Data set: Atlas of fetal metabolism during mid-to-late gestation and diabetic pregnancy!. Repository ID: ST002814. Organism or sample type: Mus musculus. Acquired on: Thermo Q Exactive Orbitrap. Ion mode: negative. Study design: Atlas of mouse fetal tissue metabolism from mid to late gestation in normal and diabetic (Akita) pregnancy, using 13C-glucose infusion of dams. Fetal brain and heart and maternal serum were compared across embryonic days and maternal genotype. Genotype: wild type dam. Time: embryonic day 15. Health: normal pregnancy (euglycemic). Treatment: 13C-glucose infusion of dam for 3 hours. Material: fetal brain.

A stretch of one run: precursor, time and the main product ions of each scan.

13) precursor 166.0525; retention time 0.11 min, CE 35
mass/charge;RelativeIntensity
68.994;48
79.956;351
80.963;28
122.966;13
140.976;7
166.052;999

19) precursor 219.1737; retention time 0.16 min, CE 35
mass/charge;RelativeIntensity
219.088;11
219.116;6
219.174;999
219.209;9
219.217;5
219.271;7

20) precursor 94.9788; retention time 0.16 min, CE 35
mass/charge;RelativeIntensity
76.968;999
94.979;838

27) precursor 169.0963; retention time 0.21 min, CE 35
mass/charge;RelativeIntensity
70.103;27
71.012;71
125.095;32
142.122;24
169.096;999

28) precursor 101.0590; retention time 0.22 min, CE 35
mass/charge;RelativeIntensity
56.994;999
60.991;615
61.987;120
73.028;30
99.041;77
101.059;927

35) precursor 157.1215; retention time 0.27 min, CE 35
mass/charge;RelativeIntensity
74.992;40
85.918;32
90.970;186
113.059;121
157.122;999

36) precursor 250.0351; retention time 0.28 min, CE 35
mass/charge;RelativeIntensity
79.956;25
166.052;999

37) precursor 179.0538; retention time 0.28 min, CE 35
mass/charge;RelativeIntensity
53.033;618
80.051;732
179.054;999

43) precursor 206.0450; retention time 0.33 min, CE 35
mass/charge;RelativeIntensity
79.956;79
166.052;999

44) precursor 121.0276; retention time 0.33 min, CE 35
mass/charge;RelativeIntensity
72.013;79
93.033;172
113.067;82
116.972;86
121.028;999

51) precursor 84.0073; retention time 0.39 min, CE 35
mass/charge;RelativeIntensity
54.939;814
62.152;926
63.777;787
67.100;959
72.368;999

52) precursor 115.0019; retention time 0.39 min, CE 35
mass/charge;RelativeIntensity
68.994;151
71.012;999
71.048;112
108.957;52
115.002;85

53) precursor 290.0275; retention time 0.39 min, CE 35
mass/charge;RelativeIntensity
51.479;72
55.627;72
66.154;55
81.746;86
84.188;61
88.114;66
91.241;72
91.501;65
97.593;66
100.532;67
127.340;69
139.308;75
156.969;68
166.053;999

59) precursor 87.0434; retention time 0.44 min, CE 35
mass/charge;RelativeIntensity
56.211;65
71.901;54
81.326;56
87.043;999

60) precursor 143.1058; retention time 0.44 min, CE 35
mass/charge;RelativeIntensity
59.061;62
63.077;58
78.999;157
99.044;200
99.924;250
143.106;999

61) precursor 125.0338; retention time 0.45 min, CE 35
mass/charge;RelativeIntensity
51.481;654
54.698;775
57.762;712
70.153;789
72.528;820
76.499;800
81.704;809
86.175;999
87.920;751
95.662;770
125.034;966

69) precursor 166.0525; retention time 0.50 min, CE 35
mass/charge;RelativeIntensity
68.994;45
79.956;351
80.963;28
122.966;15
166.052;999

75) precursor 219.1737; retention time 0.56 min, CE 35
mass/charge;RelativeIntensity
219.094;9
219.114;11
219.139;12
219.174;999
219.218;15
219.264;12

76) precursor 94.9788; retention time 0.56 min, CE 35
mass/charge;RelativeIntensity
76.968;999
94.979;820

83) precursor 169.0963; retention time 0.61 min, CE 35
mass/charge;RelativeIntensity
57.895;19
66.034;22
67.086;19
68.013;22
71.012;98
81.951;27
125.095;68
140.070;27
166.008;29
169.096;999

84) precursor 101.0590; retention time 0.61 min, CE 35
mass/charge;RelativeIntensity
56.994;999
60.991;561
61.987;101
73.028;24
99.041;52
101.059;888

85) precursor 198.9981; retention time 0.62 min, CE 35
mass/charge;RelativeIntensity
58.992;234
68.994;276
128.995;999
130.990;22
146.985;154
180.942;41

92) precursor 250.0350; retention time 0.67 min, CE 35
mass/charge;RelativeIntensity
79.956;27
166.052;999

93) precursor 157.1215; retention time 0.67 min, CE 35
mass/charge;RelativeIntensity
57.021;21
67.084;22
90.969;176
95.048;27
104.980;22
113.059;152
113.095;27
118.049;26
157.122;999

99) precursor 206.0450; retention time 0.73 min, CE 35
mass/charge;RelativeIntensity
79.955;58
166.052;999
166.112;20

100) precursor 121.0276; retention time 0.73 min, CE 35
mass/charge;RelativeIntensity
65.017;78
79.956;218
93.033;201
94.128;85
115.871;83
121.028;999

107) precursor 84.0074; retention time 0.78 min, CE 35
mass/charge;RelativeIntensity
60.815;832
64.310;910
73.308;999

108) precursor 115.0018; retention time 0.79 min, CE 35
mass/charge;RelativeIntensity
59.012;48
68.994;137
71.012;999
71.048;80
87.055;56
103.113;45
115.002;73

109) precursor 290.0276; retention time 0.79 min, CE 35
mass/charge;RelativeIntensity
50.705;43
67.026;46
75.224;58
91.244;57
98.802;61
111.679;49
166.052;999
180.112;56
197.761;54
240.457;53

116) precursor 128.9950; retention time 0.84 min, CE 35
mass/charge;RelativeIntensity
58.992;876
68.994;779
85.028;151
128.995;999

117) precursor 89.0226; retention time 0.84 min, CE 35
mass/charge;RelativeIntensity
59.012;81
73.010;103
82.113;61
89.023;999

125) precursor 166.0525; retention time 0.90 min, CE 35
mass/charge;RelativeIntensity
68.994;49
79.956;330
80.963;28
122.966;13
166.052;999

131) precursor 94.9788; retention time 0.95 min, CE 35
mass/charge;RelativeIntensity
76.968;999
94.979;837

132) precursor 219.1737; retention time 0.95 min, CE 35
mass/charge;RelativeIntensity
219.096;8
219.117;5
219.130;7
219.174;999
219.264;12

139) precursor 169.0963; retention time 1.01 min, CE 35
mass/charge;RelativeIntensity
71.012;65
115.089;23
125.095;54
169.096;999

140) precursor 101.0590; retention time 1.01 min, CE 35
mass/charge;RelativeIntensity
56.994;999
60.991;522
61.987;110
73.028;28
99.041;30
101.059;867

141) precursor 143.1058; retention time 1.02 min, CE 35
mass/charge;RelativeIntensity
78.998;88
83.048;61
93.066;53
99.043;131
143.106;999

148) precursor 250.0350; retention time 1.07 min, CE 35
mass/charge;RelativeIntensity
79.956;32
166.052;999

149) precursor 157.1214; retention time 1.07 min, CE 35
mass/charge;RelativeIntensity
70.987;21
90.970;145
113.059;133
157.122;999

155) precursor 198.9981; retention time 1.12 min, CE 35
mass/charge;RelativeIntensity
58.992;252
68.994;260
128.995;999
130.990;23
146.986;146
180.942;30

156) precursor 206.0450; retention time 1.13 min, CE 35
mass/charge;RelativeIntensity
79.956;69
166.052;999

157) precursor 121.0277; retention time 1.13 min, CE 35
mass/charge;RelativeIntensity
75.878;74
79.956;135
93.033;144
121.028;999

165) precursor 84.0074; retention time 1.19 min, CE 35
mass/charge;RelativeIntensity
56.046;999
61.894;876

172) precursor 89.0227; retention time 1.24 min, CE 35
mass/charge;RelativeIntensity
52.969;44
59.012;55
73.010;71
87.105;47
89.023;999

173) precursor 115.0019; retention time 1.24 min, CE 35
mass/charge;RelativeIntensity
68.994;158
69.997;45
71.012;999
71.049;147
95.100;40
115.002;135

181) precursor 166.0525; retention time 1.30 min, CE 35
mass/charge;RelativeIntensity
68.994;54
79.956;333
80.963;32
122.966;7
166.052;999

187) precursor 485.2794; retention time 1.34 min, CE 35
mass/charge;RelativeIntensity
53.918;11
53.921;48
469.247;5
485.279;999

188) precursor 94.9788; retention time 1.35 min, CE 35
mass/charge;RelativeIntensity
76.968;999
94.979;849

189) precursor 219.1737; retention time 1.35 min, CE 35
mass/charge;RelativeIntensity
219.085;11
219.116;7
219.174;999
219.219;10
219.250;7

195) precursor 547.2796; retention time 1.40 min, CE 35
mass/charge;RelativeIntensity
53.921;48
485.279;999

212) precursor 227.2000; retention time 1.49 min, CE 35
mass/charge;RelativeIntensity
227.110;11
227.152;8
227.200;999
227.237;13

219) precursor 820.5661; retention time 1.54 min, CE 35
mass/charge;RelativeIntensity
78.957;239
122.983;25
124.999;513
127.074;23
152.994;107
163.015;80
179.010;84
181.025;24
195.137;22
253.216;62
255.231;934
281.247;999
282.250;32
283.260;23

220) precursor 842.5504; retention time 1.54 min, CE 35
mass/charge;RelativeIntensity
59.012;27
78.957;148
122.983;27
124.999;184
152.994;110
165.090;30
179.010;42
181.025;29
253.216;47
255.231;999
259.241;45
279.232;51
303.231;349
317.247;29

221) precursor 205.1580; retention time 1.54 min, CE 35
mass/charge;RelativeIntensity
205.088;7
205.117;7
205.158;999
205.190;10
205.239;11

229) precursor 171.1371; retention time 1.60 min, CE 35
mass/charge;RelativeIntensity
96.958;11
127.074;25
171.137;999

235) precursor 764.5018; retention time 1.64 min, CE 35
mass/charge;RelativeIntensity
78.957;274
96.968;31
122.984;26
124.999;501
140.010;31
152.994;86
163.015;81
179.010;81
225.184;87
227.200;999
253.216;838
255.231;137
281.247;144
303.231;94

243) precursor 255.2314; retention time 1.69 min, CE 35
mass/charge;RelativeIntensity
255.115;10
255.231;999
255.288;11

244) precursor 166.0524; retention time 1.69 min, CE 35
mass/charge;RelativeIntensity
68.994;83
79.956;371
80.963;35
150.007;22
166.052;999

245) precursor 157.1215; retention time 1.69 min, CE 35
mass/charge;RelativeIntensity
113.059;6
157.122;999

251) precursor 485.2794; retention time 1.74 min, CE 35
mass/charge;RelativeIntensity
53.918;12
53.921;48
485.279;999

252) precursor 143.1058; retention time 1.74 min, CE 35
mass/charge;RelativeIntensity
143.055;9
143.068;8
143.106;999
143.128;7
143.150;16

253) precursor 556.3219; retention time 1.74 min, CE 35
mass/charge;RelativeIntensity
78.957;348
96.968;65
110.984;30
111.955;49
124.999;230
152.994;688
163.015;39
179.010;45
180.017;93
238.083;28
255.231;999
409.234;67
435.248;29
464.276;36

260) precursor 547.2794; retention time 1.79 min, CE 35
mass/charge;RelativeIntensity
53.921;46
485.279;999

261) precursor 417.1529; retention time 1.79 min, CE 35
mass/charge;RelativeIntensity
135.043;999

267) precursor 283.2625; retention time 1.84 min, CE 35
mass/charge;RelativeIntensity
283.130;11
283.199;7
283.211;7
283.262;999

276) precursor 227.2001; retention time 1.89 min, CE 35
mass/charge;RelativeIntensity
209.164;19
227.200;999

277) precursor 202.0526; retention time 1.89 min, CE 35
mass/charge;RelativeIntensity
59.012;6
79.956;243
80.963;150
94.064;66
106.979;127
187.083;8
202.052;999

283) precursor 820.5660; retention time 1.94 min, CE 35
mass/charge;RelativeIntensity
78.957;231
124.999;491
127.075;20
152.994;91
163.015;74
179.009;76
181.025;24
182.057;21
195.137;22
253.216;52
255.231;925
281.247;999
282.250;28
283.260;21

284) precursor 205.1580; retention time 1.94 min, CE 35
mass/charge;RelativeIntensity
75.007;6
166.052;5
205.158;999

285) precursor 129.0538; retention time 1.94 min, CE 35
mass/charge;RelativeIntensity
53.967;26
58.992;236
68.994;231
85.028;83
101.058;47
129.054;999

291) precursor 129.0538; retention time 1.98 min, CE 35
mass/charge;RelativeIntensity
59.012;23
69.033;27
75.007;21
85.064;999
86.068;32
87.043;39
113.059;24
129.054;21

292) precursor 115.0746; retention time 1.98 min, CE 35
mass/charge;RelativeIntensity
61.042;7
68.994;8
71.012;18
115.075;999

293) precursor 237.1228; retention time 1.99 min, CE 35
mass/charge;RelativeIntensity
59.012;25
61.028;12
79.956;9
80.963;40
88.039;131
89.042;168
90.045;11
147.044;26
148.047;11
164.071;11
166.052;130
191.118;10
193.134;148
237.123;999

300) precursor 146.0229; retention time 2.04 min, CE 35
mass/charge;RelativeIntensity
59.012;244
85.028;586
87.007;999
99.007;447
119.023;301
129.018;339

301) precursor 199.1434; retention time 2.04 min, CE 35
mass/charge;RelativeIntensity
58.992;36
68.994;33
128.995;159
135.043;36
146.986;28
181.133;999
182.136;40
199.143;22

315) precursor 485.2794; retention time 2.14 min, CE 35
mass/charge;RelativeIntensity
53.918;10
53.921;49
469.249;6
485.279;999

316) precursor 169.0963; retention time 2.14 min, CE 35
mass/charge;RelativeIntensity
66.033;13
68.012;22
71.012;86
97.028;21
125.095;37
140.070;24
142.122;18
150.969;17
152.106;14
169.096;999

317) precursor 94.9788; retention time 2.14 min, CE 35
mass/charge;RelativeIntensity
76.968;999
94.979;853

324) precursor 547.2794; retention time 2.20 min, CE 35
mass/charge;RelativeIntensity
53.921;49
485.280;999

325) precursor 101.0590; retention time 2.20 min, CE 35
mass/charge;RelativeIntensity
56.994;554
60.991;280
61.987;13
73.028;39
99.041;21
101.059;999

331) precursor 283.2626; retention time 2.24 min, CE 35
mass/charge;RelativeIntensity
283.119;5
283.151;5
283.197;11
283.262;999

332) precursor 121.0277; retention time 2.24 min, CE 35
mass/charge;RelativeIntensity
88.896;9
93.033;48
108.020;17
121.028;999

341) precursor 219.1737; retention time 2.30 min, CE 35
mass/charge;RelativeIntensity
128.070;6
219.174;999

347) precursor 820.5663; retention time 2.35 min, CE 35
mass/charge;RelativeIntensity
78.957;226
122.983;24
124.999;486
152.994;95
163.015;66
179.010;78
181.025;24
253.215;45
255.231;899
281.247;999
282.250;25

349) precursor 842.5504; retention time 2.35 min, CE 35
mass/charge;RelativeIntensity
59.012;29
78.957;128
124.999;167
152.994;124
163.015;29
165.090;28
179.010;32
181.025;29
253.215;29
255.231;999
259.241;30
279.231;36
303.231;350
317.248;36

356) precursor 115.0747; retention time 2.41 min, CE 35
mass/charge;RelativeIntensity
59.012;14
66.999;10
68.994;39
71.012;301
71.049;38
87.054;13
115.075;999

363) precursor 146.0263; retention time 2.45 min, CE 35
mass/charge;RelativeIntensity
59.012;232
73.024;232
81.032;260
85.028;367
87.007;999
108.988;261

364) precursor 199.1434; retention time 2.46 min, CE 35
mass/charge;RelativeIntensity
58.992;103
68.994;140
128.995;491
135.044;32
146.986;69
181.133;999
182.136;53
199.143;21

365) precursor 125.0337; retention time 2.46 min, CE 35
mass/charge;RelativeIntensity
53.059;20
63.126;20
74.175;22
83.990;32
125.034;999

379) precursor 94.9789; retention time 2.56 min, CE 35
mass/charge;RelativeIntensity
76.968;999
94.979;870

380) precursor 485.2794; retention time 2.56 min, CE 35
mass/charge;RelativeIntensity
53.918;11
53.921;50
469.250;8
485.280;999
